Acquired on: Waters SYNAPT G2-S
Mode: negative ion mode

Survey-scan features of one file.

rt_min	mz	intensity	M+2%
2.53	484.102	5.3e2	-
2.53	513.110	5.2e2	-
2.53	133.029	4.4e2	-
2.53	244.119	4.1e2	-
2.53	254.013	3.9e2	-
2.53	301.056	3.8e2	-
2.53	373.144	3.2e2	-
2.53	301.167	3.2e2	-
2.55	337.039	4.2e3	-
2.55	377.195	2.0e3	-
2.55	463.088	1.6e3	-
2.55	208.061	1.6e3	-
2.55	164.071	1.6e3	-
2.55	417.196	1.5e3	-
2.55	244.000	1.3e3	-
2.55	134.037	1.2e3	-
2.55	145.086	1.1e3	-
2.55	493.171	1.0e3	-
2.55	289.166	9.1e2	-
2.55	369.082	7.3e2	-
2.55	651.121	6.7e2	-
2.55	260.988	6.5e2	-
2.55	351.070	6.2e2	-
2.55	149.060	4.9e2	-
2.55	459.187	4.3e2	-
2.55	199.007	3.4e2	-
2.55	230.013	3.2e2	-
2.57	121.029	3.2e3	-
2.57	417.141	3.1e3	-
2.57	529.063	1.6e3	-
2.57	268.065	7.3e2	-
2.57	407.191	6.8e2	-
2.57	344.114	4.3e2	-
2.57	239.071	4.1e2	-
2.57	509.062	3.4e2	-
2.60	294.099	2.7e3	-
2.60	347.135	2.4e3	-
2.60	332.118	2.3e3	-
2.60	292.123	1.6e3	-
2.60	419.193	1.2e3	-
